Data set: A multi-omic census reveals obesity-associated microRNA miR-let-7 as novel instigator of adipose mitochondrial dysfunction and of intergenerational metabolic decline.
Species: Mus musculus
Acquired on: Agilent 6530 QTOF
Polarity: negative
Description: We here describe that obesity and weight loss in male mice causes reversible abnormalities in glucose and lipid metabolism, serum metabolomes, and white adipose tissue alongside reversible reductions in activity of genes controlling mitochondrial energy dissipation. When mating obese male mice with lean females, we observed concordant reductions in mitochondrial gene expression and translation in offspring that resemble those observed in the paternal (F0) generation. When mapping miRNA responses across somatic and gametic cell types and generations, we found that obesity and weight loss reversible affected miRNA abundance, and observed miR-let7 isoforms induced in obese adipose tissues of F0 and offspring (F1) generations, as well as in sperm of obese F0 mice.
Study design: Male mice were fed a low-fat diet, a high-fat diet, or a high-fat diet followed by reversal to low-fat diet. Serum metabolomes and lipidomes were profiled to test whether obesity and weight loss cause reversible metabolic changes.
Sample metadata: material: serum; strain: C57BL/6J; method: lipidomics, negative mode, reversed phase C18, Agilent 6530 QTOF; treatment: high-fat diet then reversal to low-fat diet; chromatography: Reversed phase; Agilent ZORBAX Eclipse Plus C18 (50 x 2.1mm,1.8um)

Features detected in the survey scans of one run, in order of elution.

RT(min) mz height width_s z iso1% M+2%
6.95 171.098 1.2e3 9 - - -
6.96 155.000 1.7e3 5 - - -
6.97 664.588 2.4e3 7 1 54 -
6.98 580.394 2.6e3 17 - - -
6.98 664.584 2.6e3 5 1 51 -
6.98 841.630 1.9e3 8 - - -
6.98 873.015 1.4e3 13 - - -
6.98 1023.697 1.3e3 9 1 84 -
6.98 862.636 1.2e3 6 - - -
6.98 294.179 1.1e3 16 - - -
6.99 910.659 2.1e3 9 - - -
6.99 858.662 2.0e3 12 - - -
7.00 941.688 2.9e3 9 - - -
7.00 946.656 1.6e3 7 1 66 -
7.00 1006.677 1.6e3 8 1 69 -
7.00 906.667 1.7e3 9 1 62 -
7.00 783.956 1.5e3 5 - - -
7.00 901.656 1.3e3 5 - - -
7.01 841.636 1.7e3 11 - - -
7.01 911.669 1.5e3 8 - - -
7.01 288.014 1.4e3 4 - - -
7.01 856.670 1.3e3 11 - - -
7.02 944.636 2.2e3 5 1 37 -
7.02 956.697 1.7e3 7 1 50 -
7.02 940.653 1.5e3 7 - - -
7.03 875.680 1.7e3 5 - - -
7.03 233.026 1.3e3 7 - - -
7.04 900.675 2.5e3 2 - - -
7.04 850.650 1.9e3 8 - - -
7.04 220.998 1.4e3 11 - - -
7.04 238.996 1.1e3 12 - - -
7.05 882.661 1.9e3 14 1 60 78
7.05 217.122 2.3e3 12 - - -
7.05 154.999 1.6e3 4 - - -
7.05 867.651 1.6e3 10 - - -
7.05 233.030 1.2e3 6 - - -
7.05 155.025 1.2e3 4 - - -
7.05 195.084 1.1e3 5 - - -
7.06 219.000 1.1e3 6 - - -
7.07 375.178 1.2e3 6 - - -
7.07 966.653 1.2e3 8 - - -
7.08 100.998 2.1e3 6 - - -
7.08 353.204 1.6e3 9 - - -
7.08 1032.694 1.3e3 8 1 70 -
7.08 972.671 1.3e3 6 1 61 -
7.08 937.683 1.3e3 7 - - -
7.09 754.575 2.0e3 7 1 55 -
7.09 725.538 1.3e3 7 1 65 -
7.09 908.675 1.1e3 15 - - -
7.09 884.578 1.8e3 9 1 74 -
7.09 677.532 1.6e3 5 - - -
7.09 337.231 1.4e3 16 - - -
7.10 653.489 1.4e3 4 - - -
7.10 202.030 1.2e3 19 - - -
7.11 812.664 2.8e3 8 1 52 -
7.11 223.140 2.0e3 4 - - -
7.11 701.527 1.5e3 4 - - -
7.11 195.077 1.2e3 3 - - -
7.12 702.591 1.4e3 7 - - -
7.13 860.578 2.1e3 8 1 69 -
7.13 701.535 1.7e3 3 - - -
7.13 155.001 1.6e3 3 - - -
7.13 423.143 1.1e3 7 - - -
7.14 681.619 2.9e3 8 - - -
7.14 716.594 1.7e3 11 - - -
7.15 794.614 1.9e3 8 1 61 -
7.15 838.595 1.3e3 10 1 61 -
7.15 423.146 1.3e3 6 - - -
7.16 886.596 3.0e3 7 1 67 -
7.16 300.008 2.0e3 95 - - -
7.16 880.666 1.7e3 8 1 62 -
7.17 828.603 1.8e3 2 - - -
7.17 101.004 1.7e3 4 - - -
7.17 684.611 1.6e3 8 - - -
7.17 441.251 1.3e3 66 - - -
7.17 717.595 1.1e3 10 - - -
7.17 958.685 1.1e3 25 - - -
7.18 695.626 1.6e3 7 1 69 -
7.18 159.076 1.5e3 7 - - -
7.18 225.010 1.3e3 5 - - -
7.19 283.030 1.6e3 5 - - -
7.19 795.620 1.3e3 5 - - -
7.19 638.574 1.1e3 8 - - -
7.19 1197.757 1.5e3 10 1 73 -
7.19 409.402 1.4e3 16 - - -
7.19 1026.601 1.3e3 8 1 63 -
7.19 319.230 1.2e3 26 - - -
7.20 706.560 2.9e3 7 1 57 -
7.20 682.607 2.2e3 5 - - -
7.20 944.607 1.1e3 6 1 66 -
7.21 265.146 3.4e3 261 - - -
7.21 592.566 2.8e3 8 1 51 -
7.21 656.572 1.6e3 4 - - -
7.21 690.594 1.3e3 9 1 49 -
7.22 100.999 1.6e3 7 - - -
7.23 203.024 1.5e3 11 - - -
7.24 926.689 1.5e3 3 - - -
7.24 337.224 1.3e3 8 - - -
7.24 375.176 1.3e3 14 - - -
7.24 155.000 2.3e3 8 - - -
7.24 353.202 1.8e3 16 - - -
7.24 219.004 1.3e3 54 - - -
7.24 197.962 1.3e3 20 - - -
7.24 482.151 1.1e3 17 - - -
7.25 700.590 1.7e3 9 1 54 -
7.26 572.430 1.5e3 8 - - -
7.26 195.082 1.4e3 9 - - -
7.26 423.141 1.3e3 5 - - -
7.27 710.626 2.1e3 11 1 61 -
7.28 806.602 3.3e3 13 1 50 -
7.28 113.070 3.0e3 48 - - -
7.28 311.171 1.4e3 5 - - -
7.28 397.222 1.2e3 7 - - -
7.28 233.029 1.2e3 5 - - -
7.29 269.243 1.2e3 15 - - -
7.29 447.031 1.2e3 21 - - -
7.29 234.975 1.2e3 10 - - -
7.31 340.121 1.6e3 5 - - -
7.31 277.184 1.6e3 7 - - -
7.31 297.083 1.3e3 45 - - -
7.31 797.028 1.2e3 11 - - -
7.32 664.585 2.0e3 8 1 52 -
7.33 664.590 2.1e3 8 1 49 -
7.33 220.999 1.5e3 12 - - -
7.33 288.011 1.4e3 8 - - -
7.33 375.177 1.3e3 20 - - -
7.34 697.544 2.8e3 7 1 50 -
7.34 1037.713 2.1e3 9 1 69 -
7.34 376.100 2.1e3 69 - - -
7.34 957.692 1.6e3 10 - - -
7.34 916.707 1.4e3 10 - - -
7.34 1119.716 1.4e3 9 1 82 -
7.34 171.096 1.1e3 5 - - -
7.34 860.671 3.0e3 11 1 45 -
7.34 138.019 1.6e3 107 - - -
7.34 203.101 1.1e3 12 - - -
7.35 352.213 1.4e3 39 - - -
7.35 878.671 1.3e3 10 1 80 -
7.36 886.695 3.1e3 10 1 64 -
7.36 864.661 2.0e3 9 1 61 -
7.36 389.289 1.9e3 254 - - -
7.36 225.013 1.7e3 6 - - -
7.36 918.719 1.2e3 9 1 51 -
7.37 942.685 1.5e3 11 1 61 -
7.37 130.943 1.5e3 26 - - -
7.37 970.712 1.4e3 9 - - -
7.38 269.087 1.7e3 20 - - -
7.38 830.694 1.6e3 7 - - -
7.38 174.001 1.6e3 52 - - -
7.38 441.001 1.2e3 24 - - -
7.39 382.011 1.4e3 25 - - -
7.39 234.975 1.1e3 9 - - -
7.40 179.056 1.7e3 22 - - -
7.41 353.199 2.0e3 6 - - -
7.41 219.004 1.6e3 14 - - -
7.41 202.035 1.5e3 6 - - -
7.41 375.173 1.2e3 6 - - -
7.41 882.708 1.2e3 10 - - -
7.43 374.992 2.4e3 65 - - -
7.43 782.629 1.8e3 5 - - -
7.43 862.655 1.1e3 7 - - -
7.43 358.996 1.7e3 20 - - -
7.44 737.593 1.2e3 9 - - -
7.45 223.138 2.1e3 4 - - -
7.46 444.982 1.3e3 45 - - -
7.46 485.005 1.2e3 33 - - -
7.47 269.091 1.4e3 3 - - -
7.48 397.224 1.5e3 66 - - -
7.48 233.028 1.5e3 33 - - -
7.48 118.969 1.2e3 37 - - -
7.48 417.032 1.1e3 10 - - -
7.48 195.080 1.2e3 9 - - -
7.48 684.609 1.2e3 12 - - -
7.48 269.242 1.1e3 10 - - -
7.49 365.028 1.4e3 29 - - -
7.49 311.167 1.3e3 39 - - -
7.49 727.608 1.3e3 2 - - -
7.50 101.002 1.9e3 15 - - -
7.50 657.550 1.2e3 3 - - -
7.51 203.026 1.5e3 21 - - -
7.51 269.086 1.5e3 9 - - -
7.51 240.096 1.2e3 6 - - -
7.51 754.636 1.2e3 3 - - -
7.51 363.247 1.1e3 27 - - -
7.52 734.624 2.2e3 4 1 52 -
7.52 335.034 1.4e3 5 - - -
7.52 730.612 1.3e3 12 - - -
7.53 840.612 1.2e3 6 - - -
7.53 690.604 1.1e3 8 - - -
7.53 499.175 1.1e3 4 - - -
7.53 225.012 1.3e3 5 - - -
7.53 288.015 1.3e3 4 - - -
7.54 669.603 2.3e3 2 - - -
7.54 130.943 1.4e3 34 - - -
7.55 321.000 1.4e3 11 - - -
7.55 382.011 1.4e3 5 - - -
7.55 722.563 1.2e3 6 - - -
7.56 728.629 2.4e3 11 1 42 -
7.56 782.620 1.3e3 4 - - -
7.56 234.973 1.2e3 2 - - -
